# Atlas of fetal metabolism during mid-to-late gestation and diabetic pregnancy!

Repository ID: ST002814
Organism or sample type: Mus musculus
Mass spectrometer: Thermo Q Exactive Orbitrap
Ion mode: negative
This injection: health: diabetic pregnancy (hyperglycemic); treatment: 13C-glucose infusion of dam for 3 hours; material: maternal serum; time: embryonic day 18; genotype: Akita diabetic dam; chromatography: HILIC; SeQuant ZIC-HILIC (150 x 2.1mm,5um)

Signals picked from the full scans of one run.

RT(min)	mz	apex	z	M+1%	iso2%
3.96	216.086	5.9e4	-	-	-
3.96	389.048	5.0e4	-	-	-
3.96	103.023	4.5e4	-	-	-
3.96	166.045	3.6e4	-	-	-
3.96	193.081	3.2e4	-	-	-
4.01	103.067	1.7e5	-	-	-
4.01	298.105	1.6e5	-	-	-
4.01	190.070	1.4e5	-	-	-
4.01	147.043	1.3e5	-	-	-
4.01	371.033	1.2e5	-	-	-
4.01	298.159	1.2e5	-	-	-
4.01	175.023	9.3e4	-	-	-
4.01	103.041	9.3e4	-	-	-
4.01	165.994	8.9e4	-	-	-
4.01	183.030	8.8e4	-	-	-
4.01	203.031	5.3e4	-	-	-
4.01	218.995	4.4e4	-	-	-
4.01	344.072	3.9e4	-	-	-
4.01	459.163	3.4e4	-	-	-
4.01	177.075	2.9e4	-	-	-
4.01	355.211	2.8e4	-	-	-
4.06	89.017	4.2e5	-	-	-
4.06	433.071	3.2e5	1	18	-
4.06	103.027	2.4e5	-	-	-
4.06	183.041	1.5e5	-	-	-
4.06	181.026	1.3e5	-	-	-
4.06	412.102	1.3e5	-	-	-
4.06	265.043	1.0e5	-	-	-
4.06	163.038	9.9e4	-	-	-
4.06	92.027	9.7e4	-	-	-
4.06	440.096	9.6e4	-	-	-
4.06	82.952	8.8e4	-	-	-
4.06	244.963	7.7e4	-	-	-
4.06	377.104	7.6e4	-	-	-
4.06	152.034	4.6e4	-	-	-
4.06	181.075	4.0e4	-	-	-
4.06	154.049	3.7e4	-	-	-
4.06	299.123	3.6e4	-	-	-
4.06	165.067	3.5e4	-	-	-
4.06	110.987	3.2e4	-	-	-
4.06	167.052	2.5e4	-	-	-
4.11	292.139	4.3e5	1	29	15
4.11	89.028	3.4e5	-	-	-
4.11	327.022	2.2e5	-	-	-
4.11	92.021	2.1e5	-	-	-
4.11	279.067	1.2e5	-	-	-
4.11	329.019	8.1e4	-	-	-
4.11	166.041	7.1e4	-	-	-
4.11	435.087	6.9e4	-	-	-
4.11	164.094	6.4e4	-	-	-
4.11	287.020	6.2e4	-	-	-
4.11	338.078	5.9e4	-	-	-
4.11	425.095	5.7e4	-	-	-
4.11	417.062	5.1e4	-	-	-
4.11	203.070	4.6e4	-	-	-
4.11	295.149	4.5e4	-	-	-
4.11	381.201	4.1e4	-	-	-
4.11	166.030	3.8e4	-	-	-
4.11	411.106	3.6e4	-	-	-
4.16	92.009	4.5e5	-	-	-
4.16	90.035	4.0e5	-	-	-
4.16	199.036	3.7e5	-	-	-
4.16	71.012	3.3e5	-	-	-
4.16	188.050	2.2e5	-	-	-
4.16	200.060	1.7e5	1	21	70
4.16	112.022	1.6e5	-	-	-
4.16	93.034	1.4e5	-	-	-
4.16	239.091	9.8e4	-	-	-
4.16	167.016	8.1e4	-	-	-
4.16	164.125	6.6e4	-	-	-
4.16	312.071	6.3e4	-	-	-
4.16	340.083	5.2e4	-	-	-
4.16	170.100	5.1e4	-	-	-
4.16	487.129	4.9e4	-	-	-
4.16	433.125	4.5e4	-	-	-
4.16	225.087	4.3e4	-	-	-
4.16	263.123	4.2e4	-	-	-
4.16	210.043	4.2e4	-	-	-
4.16	74.023	4.1e4	-	-	-
4.16	181.114	3.6e4	-	-	-
4.16	198.077	3.4e4	-	-	-
4.16	186.973	3.2e4	-	-	-
4.21	90.017	5.1e5	-	-	-
4.21	193.061	3.1e5	-	-	-
4.21	103.066	2.3e5	-	-	-
4.21	103.050	2.0e5	-	-	-
4.21	221.011	2.0e5	-	-	-
4.21	341.078	1.5e5	1	28	-
4.21	296.099	9.6e4	-	-	-
4.21	174.039	9.3e4	-	-	-
4.21	224.021	9.0e4	-	-	-
4.21	437.065	8.7e4	-	-	-
4.21	244.064	8.1e4	-	-	-
4.21	239.039	7.6e4	-	-	-
4.21	454.148	7.2e4	-	-	-
4.21	328.044	6.4e4	-	-	-
4.21	342.091	6.1e4	-	-	-
4.21	166.077	4.8e4	-	-	-
4.21	448.134	4.7e4	-	-	-
4.21	273.984	4.2e4	-	-	-
4.21	394.091	4.2e4	-	-	-
4.21	338.036	4.1e4	-	-	-
4.21	111.005	3.8e4	-	-	-
4.26	408.139	3.6e5	1	15	-
4.26	90.048	3.1e5	-	-	-
4.26	233.082	2.9e5	-	-	-
4.26	425.118	2.9e5	1	22	20
4.26	263.022	2.4e5	-	-	-
4.26	103.027	1.8e5	-	-	-
4.26	115.019	1.4e5	-	-	-
4.26	443.105	1.1e5	-	-	-
4.26	94.048	1.0e5	-	-	-
4.26	179.054	1.0e5	-	-	-
4.26	110.034	7.4e4	-	-	-
4.26	238.091	6.8e4	-	-	-
4.26	160.039	4.9e4	-	-	-
4.26	198.023	4.3e4	-	-	-
4.26	111.049	3.8e4	-	-	-
4.26	139.005	3.2e4	-	-	-
4.26	278.070	2.8e4	-	-	-
4.31	92.010	5.6e5	1	8	-
4.31	404.129	2.3e5	1	16	-
4.31	235.081	2.3e5	-	-	-
4.31	103.011	1.4e5	-	-	-
4.31	92.046	1.3e5	-	-	-
4.31	237.088	1.0e5	-	-	-
4.31	379.099	1.0e5	-	-	-
4.31	140.070	9.7e4	-	-	-
4.31	234.086	8.6e4	-	-	-
4.31	333.092	7.8e4	-	-	-
4.31	236.093	7.5e4	-	-	-
4.31	191.070	6.9e4	-	-	-
4.31	211.007	5.6e4	-	-	-
4.31	494.106	5.3e4	-	-	-
4.31	343.094	5.1e4	-	-	-
4.31	167.033	4.9e4	-	-	-
4.31	226.107	4.3e4	-	-	-
4.31	269.124	4.3e4	-	-	-
4.31	350.108	4.3e4	-	-	-
4.31	258.078	4.2e4	-	-	-
4.31	323.063	4.1e4	-	-	-
4.31	85.003	3.4e4	-	-	-
4.37	288.985	4.5e5	1	9	8
4.37	250.038	3.3e5	1	13	-
4.37	192.066	2.8e5	-	-	-
4.37	157.011	1.6e5	-	-	-
4.37	130.080	1.4e5	-	-	-
4.37	279.038	1.4e5	-	-	-
4.37	346.117	1.0e5	-	-	-
4.37	236.084	9.9e4	-	-	-
4.37	291.995	9.4e4	-	-	-
4.37	337.074	9.2e4	-	-	-
4.37	187.023	8.9e4	-	-	-
4.37	417.124	8.5e4	-	-	-
4.37	192.997	7.9e4	-	-	-
4.37	232.086	7.5e4	-	-	-
4.37	162.021	6.9e4	-	-	-
4.37	150.021	5.9e4	-	-	-
4.37	293.050	5.9e4	-	-	-
4.37	281.035	5.8e4	-	-	-
4.37	133.030	5.7e4	-	-	-
4.37	481.191	5.6e4	-	-	-
4.37	149.054	5.3e4	-	-	-
4.37	241.101	4.9e4	-	-	-
4.37	317.088	4.9e4	-	-	-
4.37	144.044	4.1e4	-	-	-
4.37	229.082	4.1e4	-	-	-
4.37	336.897	3.3e4	-	-	-
4.37	347.109	2.9e4	-	-	-
4.37	227.091	2.4e4	-	-	-
4.42	128.033	5.7e5	-	-	-
4.42	226.082	2.4e5	1	14	-
4.42	188.060	2.4e5	1	20	76
4.42	130.125	2.4e5	-	-	-
4.42	374.155	1.9e5	1	26	-
4.42	270.974	1.9e5	-	-	-
4.42	219.076	1.5e5	-	-	-
4.42	92.037	1.5e5	-	-	-
4.42	130.090	1.5e5	-	-	-
4.42	339.049	9.9e4	-	-	-
4.42	193.070	9.5e4	-	-	-
4.42	92.039	8.8e4	-	-	-
4.42	131.083	8.0e4	-	-	-
4.42	223.038	7.4e4	-	-	-
4.42	192.032	7.2e4	-	-	-
4.42	78.994	6.7e4	-	-	-
4.42	145.013	6.6e4	-	-	-
4.42	339.081	6.0e4	-	-	-
4.42	294.992	6.0e4	-	-	-
4.42	413.166	5.9e4	-	-	-
4.42	243.122	5.6e4	-	-	-
4.42	213.112	4.4e4	-	-	-
4.42	167.064	4.3e4	-	-	-
4.42	347.144	4.0e4	-	-	-
4.42	244.118	4.0e4	-	-	-
4.42	304.051	4.0e4	-	-	-
4.42	136.027	3.9e4	-	-	-
4.42	300.109	3.6e4	-	-	-
4.47	336.071	2.4e5	-	-	-
4.47	396.070	2.3e5	-	-	-
4.47	160.096	2.1e5	-	-	-
4.47	155.045	1.8e5	-	-	-
4.47	230.113	1.7e5	1	20	-
4.47	207.076	1.5e5	-	-	-
4.47	130.080	1.4e5	-	-	-
4.47	172.956	1.3e5	-	-	-
4.47	287.988	1.2e5	-	-	-
4.47	184.060	1.1e5	-	-	-
4.47	197.020	1.1e5	-	-	-
4.47	182.970	8.6e4	-	-	-
4.47	440.140	8.6e4	-	-	-
4.47	348.090	8.0e4	-	-	-
4.47	238.107	5.9e4	-	-	-
4.47	194.044	5.5e4	-	-	-
4.47	158.081	5.4e4	-	-	-
4.47	235.038	5.0e4	-	-	-
4.47	205.090	5.0e4	-	-	-
4.47	220.118	4.6e4	-	-	-
4.47	242.102	3.8e4	-	-	-
4.47	110.023	3.7e4	-	-	-
4.47	265.119	3.3e4	-	-	-
4.47	170.078	3.1e4	-	-	-
4.47	215.055	2.8e4	-	-	-
4.47	199.090	2.3e4	-	-	-
4.52	89.034	4.8e5	1	14	7
4.52	372.103	2.9e5	-	-	-
4.52	130.070	2.6e5	-	-	-
4.52	89.036	1.7e5	-	-	-
4.52	130.091	1.7e5	-	-	-
4.52	130.101	1.7e5	-	-	-
4.52	74.023	1.2e5	-	-	-
4.52	159.028	1.2e5	-	-	-
4.52	217.051	9.7e4	-	-	-
4.52	130.064	7.7e4	-	-	-
4.52	130.105	7.4e4	-	-	-
4.52	270.100	7.2e4	-	-	-
4.52	169.016	6.6e4	-	-	-
4.52	142.086	5.5e4	-	-	-
4.52	154.061	4.0e4	-	-	-
4.52	151.005	3.9e4	-	-	-
4.52	236.058	3.0e4	-	-	-
4.57	149.044	2.3e5	-	-	-
4.57	131.044	6.9e4	-	-	-
4.57	264.073	6.0e4	-	-	-
4.57	130.092	6.0e4	-	-	-
4.57	130.094	5.3e4	-	-	-
4.57	89.041	5.2e4	-	-	-
4.57	150.016	4.8e4	-	-	-
4.57	151.038	4.4e4	-	-	-
4.57	182.996	4.2e4	-	-	-
4.57	118.049	3.7e4	-	-	-
4.57	184.934	3.5e4	-	-	-
4.62	202.107	2.8e5	-	-	-
4.62	264.108	2.0e5	-	-	-
4.62	158.117	1.9e5	-	-	-
4.62	308.072	1.5e5	-	-	-
4.62	200.103	9.6e4	-	-	-
4.62	144.974	8.0e4	-	-	-
4.62	231.097	5.7e4	-	-	-
4.62	276.930	4.4e4	-	-	-
4.62	173.080	3.6e4	-	-	-
4.62	247.062	3.5e4	-	-	-
4.62	228.204	3.5e4	-	-	-
4.62	339.121	3.1e4	-	-	-
4.62	313.105	3.1e4	-	-	-
4.62	105.018	2.6e4	-	-	-
4.62	128.049	2.6e4	-	-	-
4.68	217.082	4.2e5	1	23	19
4.68	130.102	2.8e5	-	-	-
4.68	310.095	2.6e5	1	28	-
4.68	236.051	1.4e5	-	-	-
4.68	259.067	1.3e5	-	-	-
4.68	181.035	1.0e5	-	-	-
4.68	176.055	8.8e4	-	-	-
4.68	280.077	8.5e4	-	-	-
4.68	130.096	8.0e4	-	-	-
4.68	130.066	7.4e4	-	-	-
4.68	293.109	7.1e4	-	-	-
4.68	276.090	4.3e4	-	-	-
4.68	185.117	3.6e4	-	-	-
4.68	220.007	3.2e4	-	-	-
4.68	182.980	3.1e4	-	-	-
4.68	267.082	2.0e4	-	-	-
4.73	130.046	2.5e5	-	-	-
4.73	104.017	1.5e5	-	-	-
4.73	130.081	1.5e5	-	-	-
4.73	220.092	1.0e5	-	-	-
4.73	201.112	9.5e4	-	-	-
4.73	300.119	7.2e4	-	-	-
4.73	200.051	6.2e4	-	-	-
4.73	124.982	5.2e4	-	-	-
4.73	133.050	4.2e4	-	-	-
4.73	134.081	3.9e4	-	-	-
4.73	213.012	3.4e4	-	-	-
4.73	112.984	3.0e4	-	-	-
4.73	296.258	2.4e4	-	-	-
4.73	250.144	2.3e4	-	-	-
4.73	230.985	2.2e4	-	-	-
4.73	298.077	2.0e4	-	-	-
4.79	273.075	1.6e5	-	-	-
4.79	190.081	1.4e5	-	-	-
4.79	373.090	8.7e4	-	-	-
4.79	283.132	4.5e4	-	-	-
4.79	101.979	3.6e4	-	-	-
4.79	182.048	3.2e4	-	-	-
4.79	444.197	3.1e4	-	-	-
4.79	245.113	2.5e4	-	-	-
4.83	156.012	2.0e5	-	-	-
4.83	130.069	1.9e5	1	12	-
4.83	341.118	1.3e5	1	22	-
4.83	182.934	1.1e5	-	-	-
4.83	179.066	9.6e4	-	-	-
4.83	188.035	6.0e4	-	-	-
4.83	123.987	4.1e4	-	-	-
4.83	253.077	4.1e4	-	-	-
4.83	312.102	3.9e4	-	-	-
4.83	131.008	3.8e4	-	-	-
4.83	182.946	3.6e4	-	-	-
4.83	207.024	3.2e4	-	-	-
4.83	137.026	2.9e4	-	-	-
4.83	82.028	2.9e4	-	-	-
4.83	244.031	2.8e4	-	-	-
4.83	187.098	2.7e4	-	-	-
4.83	282.270	2.7e4	-	-	-
4.83	187.139	2.7e4	-	-	-
4.83	253.049	2.7e4	-	-	-
4.83	392.112	2.3e4	-	-	-
4.83	339.926	2.3e4	-	-	-
4.83	330.068	1.9e4	-	-	-
4.89	267.072	3.9e5	1	13	-
4.89	278.123	2.6e5	1	23	12
4.89	150.038	1.5e5	-	-	-
4.89	225.075	6.8e4	-	-	-
4.89	153.029	4.3e4	-	-	-
4.89	272.049	3.6e4	-	-	-
4.89	189.087	3.4e4	-	-	-
4.89	146.064	3.0e4	-	-	-
4.89	185.055	3.0e4	-	-	-
4.89	347.139	2.2e4	-	-	-
4.89	158.125	2.0e4	-	-	-
4.94	126.018	3.8e5	1	13	9
4.94	266.062	1.8e5	-	-	-
4.94	235.952	1.5e5	-	-	-
4.94	206.045	9.5e4	-	-	-
4.94	209.040	8.4e4	-	-	-
4.94	157.015	7.2e4	-	-	-
4.94	317.099	6.5e4	-	-	-
4.94	406.196	6.5e4	-	-	-
4.94	284.143	6.4e4	-	-	-
4.94	100.039	4.2e4	-	-	-
4.94	148.022	3.9e4	-	-	-
4.94	269.040	3.4e4	-	-	-
4.94	265.056	3.2e4	-	-	-
4.94	127.050	3.1e4	-	-	-
4.94	169.060	3.0e4	-	-	-
4.94	260.113	2.9e4	-	-	-
4.94	158.018	2.7e4	-	-	-
4.94	281.133	2.5e4	-	-	-
4.99	320.160	3.9e5	1	18	-
4.99	225.063	3.2e5	1	11	-
4.99	216.098	2.2e5	1	21	-
4.99	203.066	1.9e5	-	-	-
4.99	288.059	1.3e5	-	-	-
4.99	279.093	1.1e5	-	-	-
4.99	283.067	9.3e4	-	-	-
4.99	203.050	6.7e4	-	-	-
4.99	203.089	5.5e4	-	-	-
4.99	218.044	4.6e4	-	-	-
4.99	241.037	4.0e4	-	-	-
4.99	187.003	1.7e4	-	-	-
5.04	284.061	2.3e5	-	-	-
5.04	414.169	1.9e5	1	24	-
5.04	283.077	1.5e5	-	-	-
5.04	182.898	1.1e5	-	-	-
5.04	236.004	1.1e5	-	-	-
5.04	429.152	1.1e5	-	-	-
5.04	115.002	9.1e4	-	-	-
5.04	182.954	8.9e4	-	-	-
5.04	305.069	8.9e4	-	-	-
5.04	285.065	8.2e4	-	-	-
5.04	407.171	7.3e4	-	-	-
5.04	524.249	6.5e4	-	-	-
5.04	116.049	6.3e4	-	-	-
5.04	287.071	6.2e4	-	-	-
5.04	290.081	4.8e4	-	-	-
5.04	139.005	3.9e4	-	-	-
5.04	256.093	3.6e4	-	-	-
5.04	495.117	3.6e4	-	-	-
5.04	329.101	2.5e4	-	-	-
5.09	224.075	5.1e5	1	27	-
5.09	223.072	5.1e5	-	-	-
5.09	254.014	5.0e5	-	-	-
5.09	227.085	4.2e5	-	-	-
5.09	298.955	1.5e5	-	-	-
5.09	313.070	1.4e5	1	26	-
5.09	142.990	1.3e5	-	-	-
5.09	125.005	9.2e4	-	-	-
5.09	182.056	8.7e4	-	-	-
5.09	145.060	8.2e4	-	-	-
5.09	176.001	6.7e4	-	-	-
